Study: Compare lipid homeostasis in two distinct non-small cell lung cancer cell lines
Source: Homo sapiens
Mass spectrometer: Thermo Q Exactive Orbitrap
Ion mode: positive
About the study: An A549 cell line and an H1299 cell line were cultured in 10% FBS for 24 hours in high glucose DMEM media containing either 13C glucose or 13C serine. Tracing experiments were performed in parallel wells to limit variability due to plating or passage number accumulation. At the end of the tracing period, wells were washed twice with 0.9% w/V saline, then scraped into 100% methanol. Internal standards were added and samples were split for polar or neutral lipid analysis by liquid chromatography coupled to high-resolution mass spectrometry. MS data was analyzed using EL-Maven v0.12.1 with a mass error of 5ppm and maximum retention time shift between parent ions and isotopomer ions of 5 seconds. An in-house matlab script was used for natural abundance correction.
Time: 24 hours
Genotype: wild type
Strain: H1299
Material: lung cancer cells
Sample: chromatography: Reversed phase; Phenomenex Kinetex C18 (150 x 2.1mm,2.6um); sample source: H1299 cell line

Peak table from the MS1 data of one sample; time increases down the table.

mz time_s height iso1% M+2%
531.3649 445 4.6e5 - -
533.3717 445 4.1e5 34 -
411.2867 445 3.9e5 36 -
509.3831 445 2.6e6 - -
507.3764 445 2.4e6 - -
511.3898 445 2.0e6 31 -
508.3798 445 2.0e6 - -
506.3731 445 2.0e6 - -
505.3697 445 1.6e6 - -
504.3663 445 1.5e6 - -
510.3865 445 1.4e6 - -
513.3965 445 9.9e5 15 22
521.3317 445 9.4e5 31 15
503.3629 445 8.5e5 - -
372.1591 445 5.7e5 23 -
529.3582 445 4.3e5 - -
528.3548 445 4.1e5 - -
586.3338 445 3.7e5 27 -
534.2954 445 3.7e5 30 -
530.3615 445 3.7e5 - -
583.3238 446 4.2e5 28 27
531.3183 446 3.3e5 27 21
547.3473 447 8.2e5 29 18
535.3986 447 4.0e5 - -
534.3953 447 4.0e5 - -
533.3919 447 3.7e5 - -
536.4021 447 3.2e5 - -
544.3372 448 1.9e6 25 12
526.3138 448 1.5e6 28 24
546.3550 448 9.1e5 26 27
417.3361 448 4.9e5 32 -
537.4054 448 4.0e5 53 -
532.3887 448 3.9e5 - -
548.2957 448 3.8e5 30 20
319.2840 449 8.9e5 21 -
336.3107 449 3.8e5 15 -
356.2615 449 6.5e5 27 5
360.3622 451 2.9e6 26 4
454.2925 451 1.3e6 21 5
376.3181 451 4.0e5 19 -
325.2344 451 3.8e5 12 -
346.2737 452 4.3e5 22 7
285.2422 452 3.7e5 20 -
336.3258 452 1.4e6 24 -
353.1299 453 8.3e5 23 7
251.0466 453 3.6e5 15 -
480.3082 454 1.9e6 31 8
483.3182 454 3.6e5 27 15
434.3109 454 6.7e5 24 -
502.2902 454 4.8e5 25 -
475.2970 455 7.9e5 29 -
492.3234 455 3.7e5 27 -
323.1751 456 4.5e5 20 -
329.1937 456 3.2e5 - -
275.2580 456 1.2e6 16 -
297.2398 456 3.7e5 14 -
535.3988 460 7.4e5 - -
539.4122 460 4.4e5 32 -
547.3473 460 1.6e6 25 20
537.4054 460 6.5e5 45 -
534.3954 460 5.9e5 - -
533.3921 460 5.6e5 - -
536.4022 460 4.9e5 - -
360.3522 460 4.8e5 22 -
531.3853 460 3.6e5 - -
544.3373 461 2.9e6 28 10
532.3887 461 4.8e5 - -
530.3819 461 3.2e5 - -
537.3686 462 8.7e5 26 -
327.2528 462 6.7e5 20 -
351.2065 463 6.5e5 23 -
389.2684 463 3.3e5 28 -
545.3606 463 4.9e5 25 -
411.3579 463 4.3e5 25 -
473.3242 465 3.2e5 28 -
433.3311 466 1.4e6 29 -
483.3183 467 1.1e6 22 16
502.2903 467 1.0e6 25 9
473.3396 469 3.0e6 24 3
495.3214 469 6.7e5 23 -
289.2012 469 4.0e5 - -
434.3110 469 6.2e5 20 -
365.2660 469 3.2e5 21 -
362.2112 470 2.2e6 28 3
650.4389 470 5.3e5 39 15
250.0862 470 3.0e6 19 2
384.1931 470 9.5e5 26 -
425.2866 471 2.9e6 24 3
434.3394 472 5.7e5 - -
672.5254 472 3.6e5 35 7
360.3519 472 9.1e5 22 -
330.3364 473 5.2e5 20 -
259.1904 473 4.7e5 - -
457.3285 473 2.3e6 28 4
399.3255 473 1.2e6 34 5
435.3467 473 7.7e5 26 4
473.3025 473 4.1e5 32 -
620.3815 474 1.1e6 28 5
674.4834 474 5.2e5 57 17
679.4388 474 3.8e5 54 18
664.3453 474 3.6e5 34 10
642.3634 474 1.5e6 30 7
369.2997 474 3.8e5 18 -
480.3445 475 1.4e6 27 4
482.3603 476 1.0e6 23 10
405.2632 477 4.8e5 24 -
495.4043 477 3.6e5 - -
536.3621 477 3.4e5 - -
514.3810 477 1.5e6 - -
567.3426 477 1.1e6 25 5
510.3559 477 8.5e5 26 8
553.3423 477 8.5e5 - -
485.3702 477 6.8e5 26 13
485.2895 477 6.7e5 31 5
628.4990 477 4.4e5 34 -
589.3244 477 3.5e5 26 -
595.3270 477 3.2e5 31 33
502.3162 477 3.2e5 34 -
389.2683 478 1.3e6 22 -
504.3894 479 3.2e5 33 -
530.3239 479 4.7e5 33 11
509.3450 479 3.1e5 - -
333.3126 480 3.3e5 25 -
280.2633 481 6.9e5 19 -
410.2933 481 6.3e5 22 6
346.2163 482 4.1e5 26 -
472.3338 482 7.5e5 - -
517.3035 482 7.3e5 25 -
455.3290 482 4.2e5 24 -
460.2802 482 3.2e5 24 -
438.2977 483 1.9e6 23 4
584.4731 483 5.4e5 32 7
441.3077 483 5.1e5 20 11
511.2958 483 3.5e5 28 -
532.3657 484 2.4e6 26 5
360.3519 484 9.2e5 21 -
301.2113 485 3.1e6 16 -
514.3551 485 2.9e6 25 4
554.3475 485 2.0e6 26 5
420.3193 485 1.3e6 - -
496.3442 485 1.2e6 24 4
576.3294 485 4.6e5 23 -
523.3603 486 5.9e5 34 -
518.4050 486 5.2e5 41 -
303.2317 486 3.7e5 22 -
371.1013 487 2.4e6 22 16
554.1760 487 1.3e6 40 23
688.4996 489 1.2e6 52 13
693.4548 489 8.7e5 49 13
540.4469 489 5.9e5 28 5
346.2164 491 4.9e5 25 -
508.3762 491 3.8e5 28 8
255.2318 491 3.2e5 19 -
430.3889 492 1.5e6 25 3
300.2895 492 4.2e5 20 -
289.2736 492 3.4e5 18 -
271.2056 494 1.1e6 20 -
518.4053 494 8.4e5 38 7
483.3680 494 6.0e5 18 -
390.3132 494 3.3e5 23 -
524.3708 495 2.3e6 29 6
523.3606 495 8.7e5 - -
546.3532 495 3.7e5 26 -
496.4207 495 6.1e5 26 4
297.2787 496 3.9e5 15 -
358.2773 496 1.3e6 26 5
464.3135 498 3.6e5 28 -
484.3786 499 8.9e5 34 5
305.2474 500 4.4e5 21 -
482.3241 501 5.3e5 23 7
434.3343 501 3.3e5 - -
335.2215 502 6.0e5 21 -
684.3963 502 5.5e5 40 6
452.3944 502 5.9e5 24 -
659.2871 503 1.6e6 33 7
675.2611 503 3.2e5 37 -
278.2454 505 7.8e5 16 -
686.4838 505 3.3e5 54 -
439.3181 506 6.7e5 - -
440.3226 506 3.7e5 12 -
427.3892 506 8.5e5 25 5
356.2760 508 7.1e5 - -
364.3029 508 3.3e5 - -
316.2836 509 7.8e5 16 7
326.3171 509 5.7e5 - -
328.3238 509 4.9e5 28 -
366.3097 509 4.8e5 - -
368.3164 509 4.6e5 26 -
324.3104 509 4.3e5 - -
353.2660 509 3.9e5 18 10
344.3277 509 3.6e5 - -
346.3344 509 3.5e5 25 -
315.2528 510 7.1e5 21 -
313.2735 510 6.6e5 - -
334.2941 510 4.9e5 19 -
527.3808 511 1.6e6 26 30
408.3681 511 4.1e5 16 -
539.4212 511 3.4e5 54 -
537.4145 511 4.4e5 - -
536.4112 511 3.5e5 - -
417.3363 513 2.6e6 31 4
457.3287 513 1.6e6 28 4
354.3365 514 1.0e6 23 3
336.3259 514 7.1e5 24 -
435.3466 514 5.3e5 29 -
399.3256 514 4.3e5 29 -
376.3183 514 3.9e5 22 -
504.3060 517 1.2e6 23 7
485.3340 517 4.2e5 31 29
445.1199 518 4.0e5 27 18
347.3155 519 3.5e5 23 -
331.2841 520 2.5e6 20 5
344.3278 520 1.6e6 - -
346.3344 520 1.5e6 26 -
368.3164 520 1.3e6 28 -
342.3211 520 1.1e6 - -
364.3030 520 1.0e6 - -
370.3231 520 8.0e5 25 27
343.3244 520 7.2e5 - -
345.3310 520 6.6e5 - -
285.2211 520 6.5e5 21 -
330.3306 520 5.8e5 15 26
340.3144 520 5.8e5 - -
322.3038 520 4.7e5 - -
363.2996 520 4.5e5 - -
323.3071 520 4.1e5 - -
353.2661 521 2.7e6 20 4
313.2736 521 2.5e6 20 5
356.2761 521 2.1e6 19 8
334.2941 521 2.0e6 19 8
316.2837 521 1.8e6 18 7
366.3097 521 1.4e6 40 -
326.3172 521 1.2e6 - -
328.3239 521 1.1e6 27 -
324.3105 521 8.9e5 - -
348.3411 521 8.3e5 13 24
365.3064 521 6.7e5 - -
362.2962 521 5.9e5 - -
325.3139 521 5.4e5 - -
327.3205 521 5.2e5 - -
341.3177 521 4.8e5 - -
553.3968 523 3.8e5 40 -
550.3868 523 8.9e5 25 29
391.2841 524 9.9e5 - -
436.3549 524 6.9e5 21 -
554.4626 524 3.5e5 28 -
304.2610 524 1.7e6 18 -
265.2526 526 4.3e5 18 10
360.3099 527 6.3e5 21 18
382.2918 527 4.9e5 26 17
357.2998 527 3.7e5 22 -
342.2995 527 3.4e5 20 18
379.2818 527 3.2e5 23 12
349.2373 528 1.4e6 24 -
355.2842 528 7.9e5 20 -
543.4184 529 1.8e6 30 5
534.1950 529 5.4e5 25 6
303.2893 529 3.8e5 19 -
510.4366 530 3.1e5 25 -
501.3713 535 1.4e6 24 4
660.5048 535 4.7e5 56 20
523.3531 535 3.3e5 24 -
665.4601 535 3.2e5 54 15
377.3364 537 3.3e5 24 27
360.3099 537 2.1e6 21 22
382.2918 537 1.8e6 24 23
357.2999 537 1.6e6 22 11
379.2818 537 1.3e6 24 13
265.2526 537 8.5e5 19 14
342.2995 537 8.3e5 18 21
339.2894 537 6.4e5 21 11
346.2952 539 4.4e5 21 -
466.4102 539 3.5e5 26 -
329.2686 539 3.1e5 21 -
508.3769 540 1.0e6 - -
542.4135 545 7.0e5 - -
510.3923 546 3.7e5 30 -
628.1955 547 2.5e6 58 37
721.4869 547 3.6e5 54 14
716.5316 548 5.8e5 48 14
672.5055 549 6.8e5 61 21
637.4689 549 3.8e5 65 -
545.3356 550 5.4e5 23 5
523.3539 550 2.1e6 26 4
615.4565 554 3.6e5 73 -
607.4989 555 3.4e5 36 7
551.3935 557 3.9e5 39 5
593.4439 557 3.5e5 64 -
571.4310 561 3.2e5 66 -
552.4041 579 3.7e5 31 10
568.1935 582 3.8e5 47 25
657.2351 597 1.1e6 28 7
927.4608 597 4.4e5 100 -
672.2853 597 3.9e5 37 -
663.2552 597 5.1e5 21 18
674.2918 597 4.9e5 14 13
671.2819 597 4.3e5 - -
1153.7219 597 4.1e5 57 22
680.3120 597 3.8e5 21 70
905.4790 597 3.4e5 90 -
666.2651 597 3.2e5 21 34
702.2148 602 2.9e6 66 52
823.6598 609 5.1e5 58 16
536.4087 611 3.5e5 30 4
798.5893 621 3.5e5 51 14
642.2116 641 6.4e5 56 33
577.4172 647 6.6e5 27 6
571.3972 647 3.7e5 37 7
678.4706 650 3.5e5 58 24
776.2319 652 3.1e6 73 57
744.5617 652 2.2e6 42 11
766.5439 652 9.3e5 39 10
781.9105 655 4.0e5 69 -
770.9199 655 6.2e5 72 -
647.5110 655 4.0e5 36 -
657.2337 656 6.9e5 26 7
759.9287 656 3.2e5 69 -
614.3810 656 3.2e5 59 -
523.2988 656 1.5e6 40 8
1065.7035 656 6.8e5 59 19
1378.7809 657 1.4e6 78 29
1356.7990 657 1.2e6 67 35
669.8975 657 7.6e5 32 -
697.6567 657 5.2e5 50 12
700.8841 657 4.7e5 68 -
678.9021 658 2.1e6 72 -
689.8932 658 5.1e5 72 -
884.5433 658 7.6e5 62 22
670.3992 658 5.5e5 44 -
890.5626 658 4.9e5 50 -
621.3099 661 2.8e6 36 7
638.3364 661 7.4e5 37 7
744.5617 662 3.0e6 44 10
766.5434 662 1.0e6 46 13
1153.7210 662 8.5e5 64 22
1165.7612 662 3.7e5 - -
1176.7977 662 3.5e5 64 61
579.3491 662 3.4e5 61 -
1168.7713 662 3.2e5 62 55
862.6249 663 1.3e6 52 17
1175.7029 663 7.2e5 65 26
714.6187 663 6.3e5 - -
700.5714 663 3.8e5 46 12
882.6919 663 3.8e5 59 106
874.6651 664 1.1e6 40 19
865.6439 664 7.5e5 43 14
868.6450 664 6.3e5 42 17
1156.7394 664 5.7e5 60 26
1178.7214 664 5.4e5 62 22
1187.7430 664 3.9e5 52 34
520.5083 664 3.5e5 36 -
849.5065 665 5.0e5 55 19
867.5166 665 4.4e5 52 19
889.4991 665 8.4e5 52 20
895.5191 665 4.7e5 47 12
822.5156 668 1.7e6 45 12
800.5336 668 8.7e5 41 12
817.5602 668 3.9e5 41 14
844.4973 669 3.8e5 47 11
673.5281 671 7.2e5 40 12
747.4946 673 9.7e5 40 10
715.6221 676 3.2e5 - -
934.6408 677 8.6e5 65 22
734.4990 679 2.3e6 40 9
729.5436 679 9.6e5 40 11
712.5171 679 8.1e5 42 9
756.4809 679 5.1e5 42 9
566.4543 680 7.8e5 32 7
776.5802 681 7.9e5 43 26
779.5902 681 6.7e5 47 27
661.5279 684 5.0e5 36 12
719.5706 685 4.3e5 44 10
592.4698 687 3.9e5 31 -
844.5788 688 4.8e5 47 36
562.5310 688 1.3e6 55 -
560.5244 688 1.1e6 - -
564.5377 688 1.1e6 47 -
843.5146 688 1.1e6 51 25
838.5592 688 7.8e5 53 26
561.5277 688 7.2e5 - -
558.5176 688 6.9e5 - -
821.5327 688 6.4e5 50 29
566.5444 688 6.4e5 54 -
849.5346 688 6.3e5 48 29
559.5210 688 5.8e5 - -
572.5644 688 5.5e5 - -
570.5577 688 4.9e5 - -
571.5610 688 4.0e5 - -
576.5779 688 3.6e5 41 -
573.5678 688 3.6e5 - -
552.4976 689 1.0e6 39 27
574.5711 689 5.0e5 47 -
568.5510 689 4.7e5 - -
844.5427 689 4.0e5 52 74
827.5529 689 3.7e5 - -
834.5094 689 3.4e5 35 27
569.5544 689 3.3e5 - -
716.2289 692 8.9e5 55 40
760.5566 693 1.6e6 42 11
765.5116 693 7.5e5 46 17
